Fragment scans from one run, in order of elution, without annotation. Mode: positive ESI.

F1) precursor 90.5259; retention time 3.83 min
[
- 79.018 (485)
- 88.023 (1000)
]

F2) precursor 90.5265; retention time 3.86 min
[
- 77.015 (167)
- 77.999 (138)
- 79.018 (187)
- 87.005 (179)
- 88.024 (1000)
]

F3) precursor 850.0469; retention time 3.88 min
[
- 155.981 (80)
- 175.036 (65)
- 185.949 (77)
- 198.117 (44)
- 227.930 (45)
- 229.914 (44)
- 245.942 (103)
- 246.921 (126)
- 248.911 (46)
- 291.943 (66)
- 317.938 (53)
- 319.937 (48)
- 413.077 (55)
- 416.930 (46)
- 473.057 (50)
- 529.280 (52)
- 543.950 (47)
- 563.959 (65)
- 675.984 (105)
- 808.000 (1000)
- 809.006 (76)
]

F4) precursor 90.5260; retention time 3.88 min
[
- 76.514 (156)
- 85.522 (95)
- 88.024 (1000)
]

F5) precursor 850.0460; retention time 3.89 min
[
- 90.018 (56)
- 154.970 (60)
- 167.939 (79)
- 191.069 (78)
- 196.959 (59)
- 236.960 (158)
- 243.060 (76)
- 243.939 (116)
- 246.922 (129)
- 264.939 (57)
- 299.930 (108)
- 366.828 (56)
- 400.958 (54)
- 458.098 (67)
- 471.962 (85)
- 495.023 (72)
- 537.013 (70)
- 543.956 (114)
- 573.167 (54)
- 633.815 (64)
- 635.947 (63)
- 693.998 (64)
- 732.910 (60)
- 807.919 (78)
- 808.000 (1000)
- 808.988 (154)
- 810.000 (70)
- 850.038 (152)
]

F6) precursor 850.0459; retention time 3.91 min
[
- 190.956 (43)
- 218.944 (45)
- 221.036 (63)
- 227.930 (45)
- 245.935 (102)
- 247.930 (111)
- 269.944 (43)
- 283.034 (43)
- 319.938 (63)
- 359.947 (56)
- 441.991 (46)
- 543.963 (43)
- 563.961 (45)
- 675.978 (82)
- 695.995 (45)
- 808.001 (1000)
- 808.998 (113)
- 850.039 (174)
]

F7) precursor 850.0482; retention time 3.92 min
[
- 182.968 (118)
- 227.927 (89)
- 228.924 (91)
- 236.961 (103)
- 242.032 (62)
- 245.935 (167)
- 246.922 (88)
- 263.059 (64)
- 266.929 (67)
- 274.275 (91)
- 297.963 (62)
- 299.922 (66)
- 339.940 (140)
- 348.988 (93)
- 434.833 (67)
- 509.091 (62)
- 543.970 (81)
- 582.555 (69)
- 649.079 (86)
- 655.978 (110)
- 662.790 (73)
- 675.980 (206)
- 693.986 (66)
- 808.011 (1000)
- 809.019 (261)
- 809.986 (74)
- 810.024 (78)
- 850.046 (174)
]

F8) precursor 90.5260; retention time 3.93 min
[
- 76.515 (92)
- 79.018 (370)
- 79.260 (52)
- 85.521 (148)
- 88.023 (1000)
]

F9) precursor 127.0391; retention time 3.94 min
[
- 79.053 (64)
- 81.067 (119)
- 82.066 (224)
- 83.070 (122)
- 84.045 (75)
- 84.958 (150)
- 90.902 (66)
- 94.949 (89)
- 109.025 (108)
- 109.065 (127)
- 110.981 (139)
- 112.005 (102)
- 121.000 (80)
- 124.031 (125)
- 127.041 (1000)
]

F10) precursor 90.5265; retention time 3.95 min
[
- 79.018 (293)
- 85.520 (122)
- 88.024 (1000)
]

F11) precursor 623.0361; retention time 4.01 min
[
- 140.917 (108)
- 216.956 (110)
- 220.970 (123)
- 225.120 (136)
- 225.933 (213)
- 227.925 (241)
- 229.925 (113)
- 243.944 (108)
- 245.937 (239)
- 247.935 (254)
- 248.919 (308)
- 262.947 (126)
- 266.922 (118)
- 267.938 (164)
- 272.936 (113)
- 274.937 (133)
- 289.942 (297)
- 290.933 (138)
- 309.948 (200)
- 321.007 (113)
- 331.962 (246)
- 351.959 (361)
- 393.974 (446)
- 435.978 (167)
- 455.987 (295)
- 476.009 (249)
- 539.997 (146)
- 623.033 (1000)
]

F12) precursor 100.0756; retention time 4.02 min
[
- 79.016 (56)
- 83.011 (13)
- 88.023 (149)
- 88.959 (8)
- 97.029 (182)
- 100.076 (1000)
]

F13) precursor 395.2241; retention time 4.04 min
[
- 83.060 (135)
- 121.085 (82)
- 147.046 (124)
- 162.053 (135)
- 167.034 (104)
- 167.055 (96)
- 172.015 (82)
- 173.052 (163)
- 193.081 (85)
- 212.010 (90)
- 215.051 (87)
- 232.085 (96)
- 237.083 (82)
- 239.185 (90)
- 245.069 (82)
- 250.086 (124)
- 267.025 (79)
- 299.042 (127)
- 305.147 (138)
- 318.116 (96)
- 355.173 (85)
- 357.042 (76)
- 359.251 (107)
- 360.990 (85)
- 369.199 (93)
- 375.269 (104)
- 379.323 (76)
- 395.226 (1000)
]

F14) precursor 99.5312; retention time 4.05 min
[
- 77.997 (65)
- 78.976 (47)
- 79.019 (214)
- 86.026 (49)
- 87.004 (253)
- 88.022 (1000)
- 96.008 (113)
- 97.029 (735)
- 98.002 (81)
]

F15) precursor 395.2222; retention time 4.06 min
[
- 86.099 (179)
- 97.099 (158)
- 123.112 (145)
- 137.127 (150)
- 144.102 (184)
- 157.009 (150)
- 161.106 (171)
- 163.116 (150)
- 165.024 (154)
- 165.142 (188)
- 199.066 (162)
- 206.073 (150)
- 223.127 (175)
- 270.879 (137)
- 275.012 (158)
- 290.281 (150)
- 291.161 (197)
- 305.170 (158)
- 323.077 (154)
- 325.080 (154)
- 335.213 (171)
- 339.225 (145)
- 342.148 (154)
- 344.024 (167)
- 357.233 (132)
- 375.164 (128)
- 379.320 (141)
- 395.224 (1000)
]

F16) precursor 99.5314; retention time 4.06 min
[
- 79.018 (354)
- 82.068 (86)
- 88.024 (856)
- 97.028 (1000)
]

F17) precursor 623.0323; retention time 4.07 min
[
- 89.058 (424)
- 162.961 (371)
- 185.951 (358)
- 204.976 (490)
- 208.930 (424)
- 210.919 (603)
- 212.914 (788)
- 215.054 (378)
- 223.939 (338)
- 226.915 (305)
- 243.947 (636)
- 244.928 (338)
- 245.940 (1000)
- 246.929 (305)
- 248.977 (325)
- 254.926 (656)
- 265.946 (351)
- 289.942 (444)
- 290.930 (623)
- 304.950 (391)
- 331.955 (696)
- 337.111 (305)
- 351.963 (305)
- 393.972 (808)
- 413.994 (530)
- 476.986 (305)
- 540.012 (484)
- 558.013 (305)
]

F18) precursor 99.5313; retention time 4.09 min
[
- 78.000 (65)
- 79.018 (528)
- 79.044 (68)
- 82.064 (45)
- 87.002 (117)
- 87.997 (59)
- 88.023 (1000)
- 96.009 (213)
- 97.028 (660)
- 98.026 (64)
]

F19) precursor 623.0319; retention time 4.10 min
[
- 125.994 (187)
- 146.971 (191)
- 185.983 (205)
- 186.965 (212)
- 212.921 (344)
- 223.937 (359)
- 224.964 (198)
- 226.911 (242)
- 227.925 (539)
- 228.913 (355)
- 245.941 (568)
- 252.930 (212)
- 265.941 (242)
- 269.939 (286)
- 272.932 (183)
- 274.935 (260)
- 287.944 (264)
- 329.961 (187)
- 331.957 (231)
- 393.972 (253)
- 415.980 (359)
- 455.991 (557)
- 475.988 (341)
- 477.985 (194)
- 540.007 (432)
- 558.014 (271)
- 602.999 (180)
- 623.036 (1000)
]

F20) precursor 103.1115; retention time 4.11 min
[
- 79.016 (512)
- 84.081 (115)
- 84.942 (94)
- 84.960 (549)
- 85.064 (172)
- 85.960 (119)
- 86.975 (131)
- 88.023 (1000)
- 91.001 (156)
- 97.026 (315)
]

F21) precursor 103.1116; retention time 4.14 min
[
- 79.017 (275)
- 84.083 (151)
- 84.962 (303)
- 85.063 (113)
- 88.024 (1000)
- 89.022 (144)
- 97.030 (454)
]

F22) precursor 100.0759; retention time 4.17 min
[
- 79.001 (16)
- 79.017 (51)
- 80.973 (10)
- 82.017 (12)
- 88.001 (13)
- 88.023 (166)
- 89.003 (10)
- 95.030 (9)
- 97.028 (197)
- 97.991 (12)
- 100.076 (1000)
]

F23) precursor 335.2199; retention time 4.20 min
[
- 83.018 (50)
- 89.059 (76)
- 101.059 (78)
- 112.040 (120)
- 117.055 (76)
- 133.105 (84)
- 139.007 (60)
- 146.026 (104)
- 163.973 (97)
- 174.898 (104)
- 180.035 (78)
- 180.996 (50)
- 187.065 (78)
- 197.015 (110)
- 205.959 (97)
- 223.055 (89)
- 230.055 (91)
- 237.149 (110)
- 258.075 (99)
- 263.161 (60)
- 270.064 (84)
- 280.966 (128)
- 300.070 (73)
- 303.147 (76)
- 317.202 (97)
- 317.252 (73)
- 333.164 (107)
- 335.223 (1000)
]

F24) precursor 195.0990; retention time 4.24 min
[
- 107.050 (568)
- 113.071 (725)
- 117.039 (470)
- 123.096 (823)
- 126.022 (529)
- 131.996 (451)
- 135.041 (1000)
- 137.030 (490)
- 137.096 (470)
- 147.986 (764)
- 149.108 (627)
- 153.131 (588)
- 155.093 (647)
- 169.020 (509)
- 172.941 (647)
- 176.099 (549)
- 177.994 (666)
- 179.108 (470)
]

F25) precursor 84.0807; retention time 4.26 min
[
- 84.009 (127)
- 84.045 (976)
- 84.081 (1000)
]

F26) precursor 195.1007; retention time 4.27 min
[
- 87.046 (254)
- 89.058 (194)
- 95.086 (291)
- 104.060 (343)
- 107.047 (231)
- 107.986 (396)
- 118.088 (291)
- 123.073 (209)
- 126.012 (246)
- 127.080 (254)
- 135.046 (1000)
- 136.046 (246)
- 137.919 (299)
- 138.045 (239)
- 138.065 (231)
- 138.083 (306)
- 149.014 (172)
- 150.053 (209)
- 153.072 (254)
- 154.067 (299)
- 167.142 (164)
- 169.133 (231)
- 177.005 (261)
- 177.057 (127)
- 177.130 (284)
- 178.130 (224)
- 179.121 (201)
- 195.098 (306)
]

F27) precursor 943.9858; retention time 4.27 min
[
- 97.064 (144)
- 140.064 (177)
- 212.136 (129)
- 232.030 (177)
- 240.139 (163)
- 254.995 (144)
- 267.023 (177)
- 291.956 (105)
- 296.189 (191)
- 420.139 (120)
- 487.152 (177)
- 490.995 (148)
- 500.126 (115)
- 510.146 (182)
- 519.279 (177)
- 544.890 (124)
- 620.094 (115)
- 634.106 (120)
- 638.568 (120)
- 649.788 (134)
- 650.698 (225)
- 676.240 (120)
- 764.886 (153)
- 786.669 (196)
- 802.083 (110)
- 841.085 (139)
- 857.086 (110)
- 943.989 (1000)
]

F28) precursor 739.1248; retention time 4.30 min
[
- 85.065 (149)
- 86.096 (353)
- 129.102 (221)
- 138.075 (115)
- 160.921 (143)
- 169.132 (115)
- 176.036 (473)
- 218.141 (115)
- 220.112 (115)
- 228.128 (115)
- 231.152 (115)
- 247.078 (249)
- 250.160 (146)
- 289.246 (178)
- 308.898 (149)
- 332.175 (241)
- 343.205 (163)
- 353.214 (175)
- 399.236 (126)
- 474.989 (135)
- 533.050 (123)
- 638.381 (112)
- 669.477 (115)
- 690.234 (115)
- 716.137 (123)
- 717.775 (126)
- 733.148 (129)
- 739.122 (1000)
]

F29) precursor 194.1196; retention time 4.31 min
[
- 81.035 (75)
- 83.020 (92)
- 84.959 (58)
- 85.060 (47)
- 97.046 (77)
- 100.992 (77)
- 105.034 (60)
- 107.048 (54)
- 107.960 (47)
- 110.079 (64)
- 111.080 (58)
- 116.998 (47)
- 122.094 (90)
- 123.045 (110)
- 133.933 (43)
- 134.084 (73)
- 135.044 (109)
- 136.120 (64)
- 142.978 (41)
- 147.002 (101)
- 149.010 (66)
- 151.081 (73)
- 151.193 (58)
- 163.143 (51)
- 166.980 (62)
- 177.103 (51)
- 177.121 (64)
- 194.117 (1000)
]

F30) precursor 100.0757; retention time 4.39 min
[
- 79.018 (103)
- 84.945 (17)
- 88.023 (46)
- 97.029 (166)
- 98.007 (44)
- 100.075 (1000)
]

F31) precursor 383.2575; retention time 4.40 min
[
- 95.016 (79)
- 97.105 (154)
- 142.967 (102)
- 143.981 (147)
- 166.073 (173)
- 187.110 (109)
- 191.068 (94)
- 203.066 (143)
- 211.137 (102)
- 226.968 (98)
- 229.075 (188)
- 242.037 (102)
- 247.080 (207)
- 260.962 (128)
- 261.059 (135)
- 265.176 (94)
- 293.147 (188)
- 309.020 (128)
- 313.078 (94)
- 316.133 (98)
- 323.191 (102)
- 329.005 (94)
- 337.131 (117)
- 341.326 (162)
- 345.236 (94)
- 362.992 (102)
- 381.266 (109)
- 383.262 (1000)
]

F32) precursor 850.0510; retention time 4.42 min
[
- 99.043 (60)
- 155.982 (61)
- 163.032 (46)
- 166.996 (56)
- 171.104 (54)
- 198.942 (48)
- 207.917 (77)
- 227.928 (51)
- 232.925 (67)
- 233.980 (48)
- 236.962 (55)
- 247.929 (87)
- 297.927 (49)
- 317.932 (93)
- 319.934 (62)
- 384.257 (54)
- 431.956 (99)
- 449.977 (46)
- 471.965 (49)
- 543.966 (79)
- 581.976 (54)
- 583.967 (74)
- 675.987 (173)
- 676.972 (71)
- 807.723 (49)
- 808.002 (1000)
- 808.997 (187)
- 850.050 (87)
]

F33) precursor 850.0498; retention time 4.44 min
[
- 78.958 (64)
- 145.064 (56)
- 171.993 (76)
- 175.995 (103)
- 190.891 (58)
- 227.927 (100)
- 228.916 (71)
- 229.928 (62)
- 232.923 (65)
- 234.970 (129)
- 243.937 (148)
- 245.943 (118)
- 246.913 (73)
- 283.160 (61)
- 293.994 (58)
- 297.981 (74)
- 309.009 (62)
- 411.187 (58)
- 543.990 (89)
- 570.200 (67)
- 655.987 (99)
- 675.984 (89)
- 693.984 (95)
- 762.930 (58)
- 807.998 (1000)
- 809.006 (123)
- 810.015 (138)
- 850.058 (139)
]

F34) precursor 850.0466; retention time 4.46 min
[
- 90.016 (61)
- 155.985 (86)
- 175.990 (103)
- 194.885 (71)
- 217.004 (71)
- 227.922 (168)
- 243.052 (74)
- 245.945 (68)
- 246.919 (82)
- 247.930 (153)
- 248.918 (118)
- 299.931 (123)
- 319.934 (92)
- 388.904 (58)
- 388.993 (61)
- 491.160 (79)
- 536.833 (77)
- 546.640 (56)
- 563.962 (58)
- 655.983 (139)
- 665.260 (66)
- 675.940 (73)
- 695.986 (71)
- 769.211 (63)
- 807.995 (1000)
- 809.005 (297)
- 810.017 (58)
- 850.038 (90)
]

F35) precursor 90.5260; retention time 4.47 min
[
- 77.998 (105)
- 79.019 (709)
- 82.995 (76)
- 87.004 (414)
- 88.003 (207)
- 88.024 (1000)
]

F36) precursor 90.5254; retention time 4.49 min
[
- 76.513 (168)
- 85.520 (249)
- 88.024 (1000)
]

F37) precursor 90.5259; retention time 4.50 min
[
- 79.016 (126)
- 85.520 (159)
- 88.023 (1000)
- 88.524 (217)
- 88.545 (75)
]

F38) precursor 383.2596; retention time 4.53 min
[
- 93.068 (104)
- 111.083 (117)
- 119.049 (123)
- 121.100 (75)
- 157.034 (146)
- 181.051 (91)
- 187.039 (120)
- 217.106 (114)
- 222.034 (101)
- 229.078 (127)
- 232.987 (81)
- 233.074 (114)
- 256.143 (78)
- 257.120 (110)
- 269.034 (55)
- 269.073 (68)
- 277.023 (97)
- 287.253 (91)
- 291.170 (136)
- 324.266 (107)
- 340.028 (88)
- 341.978 (62)
- 345.245 (65)
- 357.069 (114)
- 365.228 (62)
- 381.149 (68)
- 381.253 (364)
- 383.259 (1000)
]

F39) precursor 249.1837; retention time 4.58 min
[
- 84.960 (53)
- 103.024 (61)
- 105.068 (54)
- 111.116 (56)
- 128.059 (66)
- 134.957 (30)
- 149.060 (78)
- 150.974 (76)
- 167.072 (56)
- 175.136 (86)
- 197.016 (97)
- 199.106 (64)
- 204.093 (35)
- 207.081 (20)
- 217.123 (54)
- 227.029 (73)
- 230.150 (101)
- 231.061 (64)
- 233.084 (58)
- 242.113 (78)
- 249.185 (1000)
]

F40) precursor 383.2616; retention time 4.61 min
[
- 80.945 (99)
- 95.016 (89)
- 96.015 (81)
- 99.044 (63)
- 118.924 (91)
- 123.115 (110)
- 129.055 (125)
- 134.887 (84)
- 151.065 (91)
- 174.946 (65)
- 180.102 (70)
- 183.087 (104)
- 202.040 (86)
- 211.986 (110)
- 227.129 (70)
- 243.095 (63)
- 247.081 (60)
- 253.105 (73)
- 255.124 (89)
- 271.237 (97)
- 285.044 (73)
- 302.897 (73)
- 312.025 (117)
- 320.083 (63)
- 326.261 (91)
- 366.264 (91)
- 381.242 (559)
- 383.261 (1000)
]

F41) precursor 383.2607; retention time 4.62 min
[
- 83.020 (98)
- 101.068 (52)
- 115.111 (98)
- 117.075 (131)
- 129.048 (39)
- 137.025 (105)
- 161.105 (95)
- 169.050 (114)
- 175.035 (222)
- 184.021 (56)
- 197.016 (98)
- 203.053 (46)
- 221.110 (98)
- 237.196 (144)
- 249.147 (114)
- 256.054 (72)
- 264.076 (114)
- 283.180 (101)
- 284.046 (72)
- 291.193 (78)
- 308.867 (95)
- 308.997 (95)
- 335.031 (101)
- 347.279 (88)
- 367.270 (131)
- 381.201 (170)
- 381.244 (931)
- 383.264 (1000)
]

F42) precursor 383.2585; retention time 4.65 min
[
- 82.945 (40)
- 95.012 (45)
- 109.099 (43)
- 112.999 (46)
- 121.062 (82)
- 133.006 (49)
- 144.136 (42)
- 157.099 (35)
- 158.096 (22)
- 164.986 (58)
- 201.128 (35)
- 225.148 (42)
- 227.132 (37)
- 229.078 (60)
- 237.125 (37)
- 238.980 (58)
- 263.050 (42)
- 264.103 (62)
- 279.189 (54)
- 301.033 (48)
- 331.199 (43)
- 332.988 (45)
- 349.287 (55)
- 350.999 (37)
- 365.259 (52)
- 381.239 (295)
- 383.257 (1000)
]

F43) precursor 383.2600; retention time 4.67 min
[
- 82.944 (34)
- 108.044 (43)
- 111.081 (48)
- 115.074 (61)
- 134.976 (37)
- 135.118 (48)
- 143.085 (32)
- 150.951 (43)
- 159.104 (77)
- 209.115 (38)
- 233.074 (38)
- 247.084 (34)
- 251.027 (36)
- 255.125 (41)
- 267.981 (47)
- 271.055 (46)
- 288.929 (56)
- 293.011 (36)
- 305.061 (36)
- 319.079 (48)
- 335.159 (42)
- 342.937 (58)
- 343.156 (48)
- 356.173 (41)
- 358.963 (56)
- 363.275 (43)
- 381.241 (146)
- 383.260 (1000)
]

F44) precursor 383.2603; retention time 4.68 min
[
- 84.085 (66)
- 115.074 (109)
- 128.028 (54)
- 130.160 (80)
- 131.092 (47)
- 135.046 (45)
- 175.089 (54)
- 193.086 (64)
- 196.003 (67)
- 215.062 (69)
- 219.124 (47)
- 221.210 (43)
- 241.067 (43)
- 245.108 (66)
- 249.095 (57)
- 252.040 (61)
- 255.011 (47)
- 255.997 (48)
- 257.954 (64)
- 279.218 (85)
- 281.055 (61)
- 284.931 (45)
- 331.219 (99)
- 351.196 (54)
- 363.925 (57)
- 365.267 (64)
- 381.247 (389)
- 383.264 (1000)
]

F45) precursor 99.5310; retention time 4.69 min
[
- 77.998 (57)
- 79.017 (360)
- 81.068 (78)
- 87.002 (205)
- 87.991 (64)
- 88.023 (1000)
- 89.099 (51)
- 90.947 (49)
- 96.015 (67)
- 97.028 (784)
]

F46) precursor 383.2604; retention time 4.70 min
[
- 165.056 (111)
- 175.030 (103)
- 184.830 (61)
- 188.057 (72)
- 193.082 (93)
- 195.101 (188)
- 203.144 (82)
- 210.116 (106)
- 211.068 (109)
- 213.009 (80)
- 243.980 (111)
- 247.085 (90)
- 249.095 (77)
- 287.087 (117)
- 299.080 (98)
- 303.127 (66)
- 314.172 (82)
- 326.032 (74)
- 327.246 (82)
- 347.013 (119)
- 349.189 (72)
- 353.170 (77)
- 357.069 (61)
- 367.110 (61)
- 367.229 (74)
- 381.126 (64)
- 381.250 (461)
- 383.258 (1000)
]

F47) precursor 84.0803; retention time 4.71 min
[
- 84.044 (1000)
- 84.081 (734)
]

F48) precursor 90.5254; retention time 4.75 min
[
- 79.018 (388)
- 86.015 (48)
- 88.023 (1000)
- 89.023 (62)
]

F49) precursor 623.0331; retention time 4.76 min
[
- 80.947 (203)
- 164.961 (172)
- 166.004 (195)
- 167.938 (299)
- 186.942 (172)
- 188.960 (203)
- 206.906 (203)
- 207.923 (222)
- 228.913 (536)
- 229.923 (272)
- 243.940 (272)
- 245.939 (797)
- 247.939 (226)
- 267.945 (237)
- 269.940 (333)
- 269.996 (203)
- 289.952 (314)
- 291.939 (180)
- 393.961 (268)
- 395.968 (218)
- 408.813 (180)
- 413.979 (226)
- 414.967 (303)
- 456.002 (398)
- 475.989 (222)
- 540.013 (510)
- 558.031 (245)
- 623.039 (1000)
]

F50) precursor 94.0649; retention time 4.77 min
[
- 82.535 (98)
- 84.961 (58)
- 86.774 (107)
- 91.542 (78)
- 94.065 (1000)
]

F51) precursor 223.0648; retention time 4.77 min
[
- 81.035 (283)
- 84.960 (837)
- 90.032 (370)
- 97.028 (413)
- 99.042 (370)
- 103.014 (326)
- 110.057 (130)
- 118.062 (315)
- 119.050 (402)
- 149.023 (500)
- 173.077 (261)
- 181.926 (239)
- 183.999 (293)
- 192.001 (261)
- 195.011 (250)
- 195.035 (380)
- 200.966 (413)
- 201.165 (522)
- 206.110 (261)
- 207.031 (707)
- 207.057 (348)
- 209.022 (402)
- 210.009 (315)
- 223.061 (1000)
]

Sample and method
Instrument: maXis
Run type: blank
Project: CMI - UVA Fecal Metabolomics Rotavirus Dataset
